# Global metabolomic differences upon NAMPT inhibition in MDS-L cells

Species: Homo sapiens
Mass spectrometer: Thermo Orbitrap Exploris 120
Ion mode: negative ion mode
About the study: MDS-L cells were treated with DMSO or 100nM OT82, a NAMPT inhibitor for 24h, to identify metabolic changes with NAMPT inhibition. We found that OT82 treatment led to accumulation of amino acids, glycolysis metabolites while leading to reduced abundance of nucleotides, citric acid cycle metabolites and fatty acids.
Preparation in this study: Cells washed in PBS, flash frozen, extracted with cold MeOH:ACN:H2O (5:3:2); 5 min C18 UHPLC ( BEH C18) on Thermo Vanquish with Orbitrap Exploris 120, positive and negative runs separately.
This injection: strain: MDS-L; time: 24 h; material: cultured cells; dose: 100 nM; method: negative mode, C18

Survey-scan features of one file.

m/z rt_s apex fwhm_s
162.931 228 2.4e5 2
265.148 228 2.3e5 2
118.927 228 2.2e5 2
274.879 228 2.0e5 2
199.897 228 1.8e5 1
103.957 228 1.8e5 2
185.118 228 1.7e5 1
243.160 228 1.2e5 1
91.939 228 1.1e5 2
297.153 228 9.6e4 1
178.874 228 9.0e4 1
180.872 228 8.5e4 1
187.134 228 8.2e4 2
343.213 228 7.7e4 1
240.875 228 7.7e4 1
429.333 228 7.6e4 1
227.129 228 7.1e4 2
105.955 228 6.6e4 2
311.169 228 2.8e5 2
238.913 228 2.5e5 1
89.941 228 2.4e5 2
127.897 228 2.0e5 2
135.895 228 1.9e5 1
203.869 228 1.6e5 2
240.908 228 1.4e5 1
205.867 228 1.3e5 2
178.945 228 1.3e5 2
103.004 228 1.3e5 2
161.914 228 1.0e5 1
174.954 228 9.9e4 3
199.134 228 6.9e4 2
271.191 228 6.5e4 1
239.913 228 5.6e4 1
172.998 228 4.7e4 3
237.916 228 4.5e4 1
142.979 228 4.0e4 1
98.972 228 3.4e5 2
213.150 228 2.8e5 1
176.949 228 2.4e5 2
122.970 228 2.3e5 1
